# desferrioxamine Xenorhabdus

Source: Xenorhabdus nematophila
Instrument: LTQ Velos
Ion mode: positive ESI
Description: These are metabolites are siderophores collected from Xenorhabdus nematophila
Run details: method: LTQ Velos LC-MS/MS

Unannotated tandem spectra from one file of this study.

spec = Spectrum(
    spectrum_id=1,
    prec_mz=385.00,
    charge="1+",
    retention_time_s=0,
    productMz=np.array([154.0035,164.9922,167.1038,167.9973,183.0232,185.0470,201.0114,267.0682,285.0770,339.1613,367.1669]),
    int=np.array([1,1,1,6,7,20,23,100,13,1,7])
)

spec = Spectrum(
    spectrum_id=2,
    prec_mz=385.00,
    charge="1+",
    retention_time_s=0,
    productMz=np.array([154.0170,164.9987,167.0218,168.0078,182.9914,185.0296,185.9782,201.0008,267.0519,285.0751,339.1442,367.1512]),
    int=np.array([2,1,1,7,7,23,1,26,100,16,1,8])
)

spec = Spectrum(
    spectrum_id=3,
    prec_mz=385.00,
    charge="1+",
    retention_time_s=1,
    productMz=np.array([154.0118,165.0356,167.0440,168.0125,183.0127,185.0219,201.0190,203.0374,267.0533,285.0852,367.1505]),
    int=np.array([2,2,1,7,7,22,26,1,100,13,8])
)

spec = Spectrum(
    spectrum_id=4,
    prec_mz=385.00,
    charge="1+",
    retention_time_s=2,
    productMz=np.array([154.0153,165.0170,167.0390,168.0244,183.0175,185.0270,185.9926,201.0127,267.0597,285.0911,339.1737,367.1598]),
    int=np.array([1,1,1,7,7,21,1,24,100,14,1,8])
)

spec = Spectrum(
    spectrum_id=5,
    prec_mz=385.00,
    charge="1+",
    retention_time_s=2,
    productMz=np.array([154.0158,165.0259,167.0441,168.0112,183.0328,185.0258,201.0068,267.0609,285.0913,339.1644,367.1671]),
    int=np.array([2,2,2,7,7,22,25,100,15,1,8])
)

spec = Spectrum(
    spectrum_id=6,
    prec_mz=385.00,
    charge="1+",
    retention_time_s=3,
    productMz=np.array([154.0177,165.0298,167.0540,168.0359,183.0322,185.0497,186.0092,201.0378,267.0855,285.1137,367.1851]),
    int=np.array([1,1,1,7,6,20,1,24,100,14,8])
)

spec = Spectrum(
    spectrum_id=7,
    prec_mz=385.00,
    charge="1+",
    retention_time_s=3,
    productMz=np.array([154.0995,165.0062,167.0454,168.0232,183.0294,185.0355,185.9995,201.0086,203.0243,267.0715,285.0941,339.1789,367.1649]),
    int=np.array([1,2,1,7,7,23,1,26,1,100,15,1,8])
)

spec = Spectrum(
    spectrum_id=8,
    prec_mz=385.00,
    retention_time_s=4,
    productMz=np.array([154.0225,165.0905,167.0701,168.0386,183.0280,185.0434,201.0221,267.2345,285.0993,367.1541]),
    int=np.array([1,1,1,6,6,18,20,100,12,6])
)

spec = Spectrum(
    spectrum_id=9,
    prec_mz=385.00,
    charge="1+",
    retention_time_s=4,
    productMz=np.array([154.0102,165.0122,167.0448,168.0092,183.0069,185.0272,186.0086,201.0037,203.0175,267.0684,285.0936,339.1727,367.1550]),
    int=np.array([2,2,1,7,7,22,1,26,1,100,15,1,9])
)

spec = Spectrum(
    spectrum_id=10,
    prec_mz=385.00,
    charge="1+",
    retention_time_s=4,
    productMz=np.array([154.0071,165.0292,167.0707,168.0348,183.0277,185.0327,186.0251,201.0153,267.0705,285.0780,339.1923,367.1941]),
    int=np.array([1,2,1,7,7,22,1,26,100,15,1,8])
)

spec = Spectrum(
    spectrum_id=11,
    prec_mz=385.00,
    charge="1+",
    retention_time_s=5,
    productMz=np.array([154.0610,164.9988,167.0340,168.0062,183.0083,185.0292,186.0000,201.0113,267.0424,285.0851,339.1730,367.1761]),
    int=np.array([2,2,1,7,7,21,1,26,100,15,1,9])
)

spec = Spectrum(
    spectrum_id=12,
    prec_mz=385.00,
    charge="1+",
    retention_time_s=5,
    productMz=np.array([154.0178,165.0272,167.0468,168.0210,183.0173,185.0302,185.9938,201.0261,267.0652,285.1014,367.1659]),
    int=np.array([1,2,1,7,7,22,1,26,100,15,9])
)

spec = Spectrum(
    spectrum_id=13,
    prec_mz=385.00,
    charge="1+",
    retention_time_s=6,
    productMz=np.array([154.0077,165.0162,167.1147,168.0154,183.0289,185.0291,185.9900,201.0111,267.0770,285.1043,339.2502,367.1709]),
    int=np.array([1,1,1,6,6,19,1,23,100,13,1,8])
)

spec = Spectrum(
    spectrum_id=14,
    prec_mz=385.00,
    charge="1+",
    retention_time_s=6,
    productMz=np.array([154.0269,165.0262,167.0375,168.0186,183.0256,185.0289,186.0033,201.0106,203.0345,267.0688,285.0963,339.1686,367.1834]),
    int=np.array([2,2,1,7,8,22,1,25,1,100,16,1,9])
)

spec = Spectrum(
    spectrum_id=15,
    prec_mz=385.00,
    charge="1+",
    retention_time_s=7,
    productMz=np.array([153.9861,165.1024,167.0417,168.0240,183.0324,185.0356,186.0132,201.0272,267.0632,285.1117,367.1837]),
    int=np.array([2,2,1,7,7,21,1,26,100,16,8])
)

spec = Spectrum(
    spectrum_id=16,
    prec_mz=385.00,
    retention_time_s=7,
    productMz=np.array([154.0131,165.0062,167.0489,168.0098,183.0215,185.0413,186.0901,201.0086,267.0628,285.0949,339.1586,367.1743]),
    int=np.array([2,2,2,7,7,21,1,26,100,16,1,8])
)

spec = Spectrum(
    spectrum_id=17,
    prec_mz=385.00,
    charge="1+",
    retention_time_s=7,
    productMz=np.array([153.9922,164.9950,167.0303,167.9989,182.9923,185.0149,186.0520,200.9913,267.0360,285.0645,339.1292,367.1419]),
    int=np.array([1,2,1,7,7,22,1,25,100,15,1,8])
)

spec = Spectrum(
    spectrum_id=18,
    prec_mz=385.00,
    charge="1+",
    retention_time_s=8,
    productMz=np.array([154.0149,165.0268,167.0420,168.0324,183.0390,185.0387,201.0210,267.0912,285.0991,339.2068,367.1790]),
    int=np.array([2,2,2,7,7,22,26,100,16,1,8])
)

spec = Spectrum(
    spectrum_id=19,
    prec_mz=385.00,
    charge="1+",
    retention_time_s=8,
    productMz=np.array([154.0171,165.0228,167.0351,168.0269,183.0457,185.0331,186.0121,201.0301,267.0826,285.0919,339.1767,367.1818]),
    int=np.array([1,1,1,6,6,19,1,23,100,13,1,7])
)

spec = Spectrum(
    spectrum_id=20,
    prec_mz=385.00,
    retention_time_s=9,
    productMz=np.array([154.0190,165.0238,167.0556,168.0234,183.0270,185.0320,201.0201,267.1086,285.0974,367.1833]),
    int=np.array([1,1,1,5,6,18,21,100,13,7])
)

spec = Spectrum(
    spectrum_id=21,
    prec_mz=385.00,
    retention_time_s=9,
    productMz=np.array([154.0604,165.0298,168.0123,183.0158,185.0304,201.0083,267.2257,285.0948,367.1592]),
    int=np.array([1,1,5,5,15,17,100,10,6])
)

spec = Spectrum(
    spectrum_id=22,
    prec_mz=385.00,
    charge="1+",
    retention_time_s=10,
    productMz=np.array([154.0800,164.9968,167.0565,168.0144,183.0134,185.0075,200.9974,267.0343,285.0866,367.1505]),
    int=np.array([2,2,1,7,7,22,24,100,15,8])
)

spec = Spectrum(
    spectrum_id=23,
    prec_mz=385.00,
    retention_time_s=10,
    productMz=np.array([167.0872,168.1067,182.9991,185.0092,201.0154,254.1549,267.0818,285.1265,367.1147]),
    int=np.array([5,5,6,22,17,3,100,12,10])
)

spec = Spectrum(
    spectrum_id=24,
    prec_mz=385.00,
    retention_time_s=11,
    productMz=np.array([165.0063,168.0259,183.0227,185.0307,201.0062,267.2285,285.0915,367.1700]),
    int=np.array([1,4,4,13,16,100,8,4])
)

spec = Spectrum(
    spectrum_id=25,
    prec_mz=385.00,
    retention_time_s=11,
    productMz=np.array([153.9909,165.0156,167.1218,168.0120,183.0162,185.0127,201.0060,267.0544,285.0656,367.1752]),
    int=np.array([2,2,1,7,7,23,26,100,15,8])
)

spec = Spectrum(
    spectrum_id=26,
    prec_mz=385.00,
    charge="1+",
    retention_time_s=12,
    productMz=np.array([154.0263,165.0134,167.0340,168.0100,183.0328,185.0233,185.9854,201.0051,267.0515,285.0919,339.2492,367.1533]),
    int=np.array([2,2,1,7,7,23,1,26,100,15,1,9])
)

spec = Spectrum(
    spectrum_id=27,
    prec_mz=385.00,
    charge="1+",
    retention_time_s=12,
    productMz=np.array([154.0264,165.0254,167.0383,168.0162,183.0356,185.0377,201.0386,203.0385,267.0575,285.0945,367.1906]),
    int=np.array([2,2,1,7,7,22,26,1,100,15,8])
)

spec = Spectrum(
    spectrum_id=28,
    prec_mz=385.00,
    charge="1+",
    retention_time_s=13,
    productMz=np.array([153.9839,165.0225,167.0298,168.0307,183.0004,185.0131,185.9678,200.9904,267.0631,285.0767,339.1407,367.1448]),
    int=np.array([1,2,1,8,7,22,1,25,100,14,1,8])
)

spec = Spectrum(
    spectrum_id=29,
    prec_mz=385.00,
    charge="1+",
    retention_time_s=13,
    productMz=np.array([154.0165,165.0246,167.0399,168.0231,183.0257,185.0369,185.9976,201.0099,203.0293,267.0665,285.0823,339.1809,367.1826]),
    int=np.array([2,2,1,7,7,23,1,26,1,100,15,1,8])
)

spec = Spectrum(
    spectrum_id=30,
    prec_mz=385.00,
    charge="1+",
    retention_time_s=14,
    productMz=np.array([154.0330,165.0318,167.0417,168.0273,183.0363,185.0426,201.0211,203.0383,267.0860,285.0963,339.1933,367.1782]),
    int=np.array([2,2,1,7,7,22,26,1,100,16,1,9])
)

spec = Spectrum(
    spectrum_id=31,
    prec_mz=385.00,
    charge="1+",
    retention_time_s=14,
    productMz=np.array([154.0126,165.1000,167.0396,168.0114,183.0156,185.0331,185.9815,201.0178,267.0787,285.0913,367.1570]),
    int=np.array([2,1,1,7,7,22,1,26,100,15,8])
)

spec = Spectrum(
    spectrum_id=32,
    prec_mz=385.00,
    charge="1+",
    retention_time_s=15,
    productMz=np.array([153.9773,165.0209,167.0308,167.9998,183.0129,185.0110,185.9757,201.0056,267.0742,285.0752,339.1845,367.1581]),
    int=np.array([2,2,2,8,7,23,1,26,100,16,1,9])
)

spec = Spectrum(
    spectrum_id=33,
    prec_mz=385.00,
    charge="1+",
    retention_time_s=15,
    productMz=np.array([153.9990,165.0217,167.0429,168.0126,183.0172,185.0249,185.9808,201.0130,267.0580,285.0885,367.1708]),
    int=np.array([1,2,1,7,7,22,1,25,100,15,8])
)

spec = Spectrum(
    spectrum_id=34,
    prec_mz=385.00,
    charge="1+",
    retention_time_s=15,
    productMz=np.array([153.9995,165.0207,167.0438,168.0248,183.0100,185.0364,201.0161,267.0684,285.0899,367.1708]),
    int=np.array([1,2,1,7,8,22,25,100,16,8])
)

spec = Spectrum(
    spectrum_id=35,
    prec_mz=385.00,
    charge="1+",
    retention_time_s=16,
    productMz=np.array([154.0177,165.0067,167.0590,168.0239,183.0246,185.0265,185.9929,201.0091,267.0533,285.0926,339.1699,367.1591]),
    int=np.array([1,2,1,7,7,22,1,25,100,15,1,9])
)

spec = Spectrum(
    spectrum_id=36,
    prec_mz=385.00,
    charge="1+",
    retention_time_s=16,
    productMz=np.array([153.9895,165.0251,167.0529,168.0470,183.0263,185.0438,186.0145,201.0107,267.0560,285.0965,339.2029,367.1884]),
    int=np.array([1,2,1,7,7,22,1,25,100,15,1,9])
)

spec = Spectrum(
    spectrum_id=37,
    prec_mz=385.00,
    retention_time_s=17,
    productMz=np.array([154.0661,165.0148,167.0338,168.0085,183.0202,185.0223,186.0429,201.0065,267.0500,285.0986,339.2167,367.1578]),
    int=np.array([1,1,1,7,7,20,1,25,100,15,1,8])
)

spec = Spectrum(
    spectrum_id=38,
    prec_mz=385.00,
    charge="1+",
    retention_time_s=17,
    productMz=np.array([154.0303,165.0410,167.0349,168.0212,183.0310,185.0464,186.0175,201.0177,267.0634,285.1019,367.1819]),
    int=np.array([1,2,1,7,7,21,1,26,100,15,8])
)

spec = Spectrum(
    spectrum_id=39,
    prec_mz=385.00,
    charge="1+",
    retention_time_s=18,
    productMz=np.array([154.0119,165.0825,167.1004,168.0128,183.0089,185.0280,185.9844,201.0090,203.0320,267.0577,285.0856,339.1672,367.1509]),
    int=np.array([2,2,1,7,7,22,1,26,1,100,15,1,8])
)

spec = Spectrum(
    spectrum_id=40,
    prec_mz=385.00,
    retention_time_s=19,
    productMz=np.array([154.0078,165.0278,167.0471,168.0355,183.0214,185.0419,201.0213,267.1055,285.0920,339.1873,367.1719]),
    int=np.array([1,1,1,6,6,19,21,100,13,1,7])
)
